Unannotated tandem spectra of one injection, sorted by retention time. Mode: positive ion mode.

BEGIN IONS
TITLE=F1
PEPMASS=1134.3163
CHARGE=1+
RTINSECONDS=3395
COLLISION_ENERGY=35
1084.9683 100
1117.9209 65
450.0725 55
1098.2540 55
1003.5454 55
1117.1459 50
END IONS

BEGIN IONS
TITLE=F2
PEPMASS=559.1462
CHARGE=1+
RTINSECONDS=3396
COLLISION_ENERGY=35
541.3763 100
542.3138 36
299.1689 16
550.1633 15
469.0521 12
397.3541 11
456.2961 11
347.4117 10
455.3114 10
513.1572 10
307.3270 8
186.8233 8
377.4156 7
411.3091 7
301.8471 7
514.9119 6
312.6896 6
158.8486 6
240.0631 6
275.2130 6
182.9706 6
243.1820 6
241.3035 6
413.3945 5
515.6512 5
303.3105 5
486.9785 4
293.6934 4
END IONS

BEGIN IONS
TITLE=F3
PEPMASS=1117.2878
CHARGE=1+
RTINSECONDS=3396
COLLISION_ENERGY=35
617.3064 100
618.1443 51
326.1498 23
572.4915 19
1073.3303 18
967.4285 16
553.2287 16
984.5018 15
600.3345 15
955.2903 15
1088.4922 13
941.4017 11
1098.9463 10
END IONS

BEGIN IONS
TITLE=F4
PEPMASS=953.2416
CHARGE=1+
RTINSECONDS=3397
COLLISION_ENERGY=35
520.5707 100
627.1392 49
625.2958 45
790.3591 37
END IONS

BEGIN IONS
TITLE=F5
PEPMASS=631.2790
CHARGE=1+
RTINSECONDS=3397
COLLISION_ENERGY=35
613.2813 100
587.3853 60
464.2852 12
299.2912 3
END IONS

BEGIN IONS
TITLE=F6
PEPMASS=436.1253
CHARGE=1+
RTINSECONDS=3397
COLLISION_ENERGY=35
418.1527 100
146.9188 94
290.1824 85
272.0597 37
400.1002 24
335.1578 24
227.1170 16
353.0203 12
374.2312 12
255.0804 8
350.1576 8
280.1342 7
295.9994 6
359.1003 6
314.2606 6
245.0460 5
332.1593 4
268.1994 4
228.1802 4
376.2447 3
END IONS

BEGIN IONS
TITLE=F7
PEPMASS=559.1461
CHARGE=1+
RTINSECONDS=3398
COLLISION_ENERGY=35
541.2505 100
542.3177 77
395.8195 31
377.0874 31
397.8054 24
515.4385 22
551.2961 16
531.2858 14
456.1154 13
421.4355 12
493.7101 11
487.5818 10
386.1277 10
355.3322 9
335.1964 9
469.5662 8
438.4352 8
442.2623 8
543.5943 8
319.2780 8
434.3286 8
390.4230 7
485.0472 7
534.8927 6
205.0334 6
393.0521 6
532.4728 6
295.2125 6
536.9534 5
305.1165 5
END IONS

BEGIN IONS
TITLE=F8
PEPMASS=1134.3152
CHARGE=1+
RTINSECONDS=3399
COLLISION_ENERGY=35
936.3619 100
806.5151 43
1071.4814 35
585.4180 35
765.3181 35
632.7538 32
631.2356 26
1116.6001 23
END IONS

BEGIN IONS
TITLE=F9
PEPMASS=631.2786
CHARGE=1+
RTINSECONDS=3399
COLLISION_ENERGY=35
613.2800 100
587.3068 63
464.3965 12
299.2417 3
434.2685 3
END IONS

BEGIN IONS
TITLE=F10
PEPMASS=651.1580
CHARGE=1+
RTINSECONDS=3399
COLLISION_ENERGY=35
271.1129 100
519.1393 65
565.1943 6
433.2151 6
475.2571 4
END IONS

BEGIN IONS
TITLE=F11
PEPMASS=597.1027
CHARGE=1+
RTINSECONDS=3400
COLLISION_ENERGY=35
433.0669 100
553.2420 62
389.1293 19
578.3708 6
511.2081 5
302.2411 4
END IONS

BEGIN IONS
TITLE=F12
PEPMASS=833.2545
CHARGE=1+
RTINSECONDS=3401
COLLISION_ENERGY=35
519.1424 100
271.0938 59
433.1193 9
585.2695 6
END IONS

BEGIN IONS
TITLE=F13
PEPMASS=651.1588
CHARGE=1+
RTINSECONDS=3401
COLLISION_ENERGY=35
271.1196 100
519.2540 68
565.1810 6
433.1967 5
475.1395 4
END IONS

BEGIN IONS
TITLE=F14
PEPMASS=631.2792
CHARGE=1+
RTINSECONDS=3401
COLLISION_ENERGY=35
613.2620 100
587.3101 61
464.2990 11
299.1892 4
END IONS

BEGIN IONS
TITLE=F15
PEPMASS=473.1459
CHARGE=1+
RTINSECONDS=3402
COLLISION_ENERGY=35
455.4931 100
445.3890 89
427.2504 71
429.3210 59
384.3673 53
441.0296 51
371.2833 48
442.7340 42
423.6812 34
179.1026 34
307.2893 34
399.1583 31
440.0699 28
414.4508 28
425.3493 26
278.2968 25
344.3575 25
456.2358 23
329.2835 20
END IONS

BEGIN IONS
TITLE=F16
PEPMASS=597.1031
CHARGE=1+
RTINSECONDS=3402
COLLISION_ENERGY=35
433.1529 100
553.1579 69
389.1484 13
511.2215 8
578.5488 5
302.3243 5
579.2736 4
451.2075 4
END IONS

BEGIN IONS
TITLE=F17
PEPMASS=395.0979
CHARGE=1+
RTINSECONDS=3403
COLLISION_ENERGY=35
146.9306 100
377.1638 12
291.1053 12
164.9900 6
118.9701 5
231.0817 4
127.0510 3
END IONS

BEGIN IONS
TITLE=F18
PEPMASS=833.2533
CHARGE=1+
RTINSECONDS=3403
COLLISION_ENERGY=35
519.1593 100
271.1086 61
433.1918 8
585.3203 7
END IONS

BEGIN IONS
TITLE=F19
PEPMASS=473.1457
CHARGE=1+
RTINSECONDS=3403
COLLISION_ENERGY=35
455.4868 100
429.0706 90
445.2729 73
233.2540 63
438.1544 58
188.1968 50
291.0306 46
407.2688 44
411.2532 44
381.2980 44
441.4950 40
415.4476 40
217.1289 40
428.2357 38
413.2452 37
328.8455 34
432.0873 34
408.6775 30
326.3287 30
369.4251 27
417.4049 23
END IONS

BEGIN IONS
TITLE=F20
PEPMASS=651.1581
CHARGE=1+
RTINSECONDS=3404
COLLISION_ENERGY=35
271.1031 100
519.1533 65
565.1950 6
433.1117 4
475.1741 4
END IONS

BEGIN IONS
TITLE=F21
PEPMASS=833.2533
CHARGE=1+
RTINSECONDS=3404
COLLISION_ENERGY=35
519.1627 100
271.1290 49
433.2361 7
585.3179 5
END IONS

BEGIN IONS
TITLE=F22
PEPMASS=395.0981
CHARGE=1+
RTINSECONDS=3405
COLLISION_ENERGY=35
146.9106 100
377.1302 13
291.0762 12
165.0541 5
118.9178 4
126.9987 3
END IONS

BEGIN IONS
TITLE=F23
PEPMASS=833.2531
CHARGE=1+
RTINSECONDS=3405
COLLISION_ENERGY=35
519.1663 100
271.1055 58
433.1520 9
585.3486 6
END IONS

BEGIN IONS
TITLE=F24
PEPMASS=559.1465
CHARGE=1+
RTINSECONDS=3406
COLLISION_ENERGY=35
395.2228 100
540.1917 86
541.2570 68
512.2460 45
469.5579 20
455.3797 19
468.2292 19
333.1513 18
529.4451 17
456.3559 16
514.3682 16
377.3142 13
428.9850 12
308.9505 12
513.4368 12
537.1942 11
443.4371 10
497.4613 10
293.3469 9
351.1431 9
421.3923 9
550.2039 9
359.0408 9
523.1878 9
246.3076 8
415.2757 8
402.2742 8
476.3358 8
517.3541 8
543.2645 7
297.2645 6
342.0824 6
367.3323 4
END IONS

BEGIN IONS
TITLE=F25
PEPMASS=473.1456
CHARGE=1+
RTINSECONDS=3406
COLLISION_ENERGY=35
455.0435 100
336.3572 55
353.0974 32
382.8524 32
427.2365 30
360.2562 28
290.2619 26
243.2776 24
411.2872 24
320.2994 22
446.2496 22
184.9553 22
224.9910 18
279.0190 18
345.1075 18
END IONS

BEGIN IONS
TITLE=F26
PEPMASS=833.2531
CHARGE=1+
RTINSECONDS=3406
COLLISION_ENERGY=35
519.1554 100
271.1156 48
433.2106 8
585.2838 5
END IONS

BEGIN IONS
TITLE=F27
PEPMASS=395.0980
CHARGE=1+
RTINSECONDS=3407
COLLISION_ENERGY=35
146.9064 100
377.1368 12
291.0866 11
118.9916 4
165.0506 4
231.0221 3
END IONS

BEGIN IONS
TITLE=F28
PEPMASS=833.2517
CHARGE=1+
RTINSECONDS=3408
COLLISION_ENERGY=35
519.1775 100
271.1251 50
433.1710 7
585.2571 5
END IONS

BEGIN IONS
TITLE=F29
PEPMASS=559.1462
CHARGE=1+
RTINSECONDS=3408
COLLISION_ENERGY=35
541.2264 100
540.2732 60
395.1172 42
549.6483 20
523.4556 14
542.7016 14
480.3894 13
512.0856 12
335.4072 12
531.2078 12
365.0104 11
526.7148 10
509.5865 10
433.3175 10
459.0385 9
271.2198 9
400.6874 8
443.9381 7
513.0670 7
333.0280 7
522.2016 7
444.6885 7
214.0793 6
382.8104 6
359.4269 5
449.3129 5
435.0387 5
497.3932 4
481.3431 4
476.8345 4
484.2925 4
473.3618 4
327.2341 4
396.2211 4
436.4456 4
277.3182 4
END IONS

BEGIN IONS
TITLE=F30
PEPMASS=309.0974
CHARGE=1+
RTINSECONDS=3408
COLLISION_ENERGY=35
146.9068 100
291.2097 25
164.9723 7
END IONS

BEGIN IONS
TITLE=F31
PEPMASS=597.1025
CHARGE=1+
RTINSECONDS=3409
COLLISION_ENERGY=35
433.1592 100
553.1896 76
389.1108 22
511.1877 11
578.2944 6
579.3041 6
451.0922 4
END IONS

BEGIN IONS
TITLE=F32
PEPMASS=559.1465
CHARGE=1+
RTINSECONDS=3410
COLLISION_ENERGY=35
541.1989 100
395.2167 56
540.1262 42
550.3160 22
530.7162 16
497.4030 12
512.2365 12
376.8197 11
542.1761 11
290.1436 11
505.5052 10
425.2333 9
291.9703 9
446.0818 9
514.6192 8
539.1232 8
278.1831 8
234.9717 8
500.1899 7
524.2684 7
487.3484 7
522.1933 7
309.0987 7
380.2630 7
397.3459 6
458.3441 6
460.3195 6
199.0799 6
455.3533 6
365.1340 6
339.3111 6
453.9309 6
492.8880 6
308.0972 6
324.2532 5
265.2521 5
END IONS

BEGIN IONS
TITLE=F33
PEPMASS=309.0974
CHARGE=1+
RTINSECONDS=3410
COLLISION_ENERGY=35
146.8994 100
291.1159 29
164.9930 5
END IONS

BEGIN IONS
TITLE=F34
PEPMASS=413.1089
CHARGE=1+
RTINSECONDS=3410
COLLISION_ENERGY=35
395.3487 100
394.3603 89
371.4541 31
367.3159 14
149.1536 12
338.9713 12
391.2261 10
249.0038 10
335.2451 9
275.2635 8
349.3124 8
353.3935 8
268.1055 8
184.8596 7
318.2764 7
327.3207 7
241.0491 7
261.2568 6
251.2647 5
341.3940 5
350.3198 5
192.0000 5
381.3161 5
369.0894 5
284.3331 5
215.2455 4
301.2562 4
340.1334 4
271.2065 4
273.0892 4
386.1169 4
141.9118 4
268.9785 4
303.6897 4
307.1483 4
222.0371 4
END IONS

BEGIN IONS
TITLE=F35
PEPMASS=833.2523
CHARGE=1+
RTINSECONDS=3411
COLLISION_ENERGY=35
520.1731 100
519.1180 68
271.0783 55
272.0746 34
521.1404 26
586.2999 7
433.2689 7
434.1609 6
816.1896 4
273.1461 4
587.4099 3
585.3352 3
END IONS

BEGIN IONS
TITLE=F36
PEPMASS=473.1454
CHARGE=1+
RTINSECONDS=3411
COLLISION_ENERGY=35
455.3693 100
456.2472 62
309.2646 54
349.8646 45
457.3738 42
193.0613 33
239.1221 31
464.8122 28
427.8644 28
372.1382 26
305.2459 24
317.2576 24
204.7896 24
428.8885 23
316.3163 23
307.2562 20
369.0955 18
147.8421 18
312.3096 18
393.4105 18
324.1949 15
399.1176 15
183.1920 15
381.2259 13
341.3844 13
370.3454 9
END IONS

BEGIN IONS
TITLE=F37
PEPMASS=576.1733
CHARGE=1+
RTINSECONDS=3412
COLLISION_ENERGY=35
465.1439 100
395.2740 89
447.3033 59
394.6559 20
558.2040 16
429.2119 15
345.2479 14
558.8635 13
557.2177 7
446.6742 6
540.9966 5
359.1733 5
217.0829 4
234.0870 4
325.1962 4
END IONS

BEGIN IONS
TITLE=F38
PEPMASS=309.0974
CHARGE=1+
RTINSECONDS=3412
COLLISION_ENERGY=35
146.9016 100
291.2223 27
165.0605 6
END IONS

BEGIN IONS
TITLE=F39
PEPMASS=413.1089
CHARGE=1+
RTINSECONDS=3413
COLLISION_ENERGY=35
394.3114 100
395.2815 97
376.4557 17
367.2787 15
371.3066 13
159.0058 11
316.3008 10
301.3711 10
339.7501 9
161.1385 8
311.3259 8
404.3751 6
369.3893 5
184.9051 5
241.2974 5
225.2330 5
349.1659 5
269.2769 4
164.0983 4
350.9959 4
149.1245 4
206.1753 4
348.3035 4
132.8981 4
177.0314 4
319.7340 4
173.0900 4
286.1926 3
271.3394 3
357.9945 3
235.1321 3
377.8049 3
END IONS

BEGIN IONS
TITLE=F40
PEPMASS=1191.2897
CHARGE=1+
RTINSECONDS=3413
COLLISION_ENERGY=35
1027.2059 100
519.2358 90
779.1507 36
597.4079 16
1009.3403 9
990.8986 8
561.3533 8
943.1824 7
507.2108 6
992.6089 6
791.0578 6
1028.5015 5
379.1724 5
973.5800 5
1172.5017 4
749.4798 4
880.2314 3
409.1993 3
881.6969 3
END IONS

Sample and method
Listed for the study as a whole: Petroselinum crispum, blank sample
MS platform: LTQ-FT (Thermo Fisher Scientific)
Sample: cultivar: Paramount; organism: Petroselinum crispum; tissue: shoot
Title: LC-MS analysis of parsley
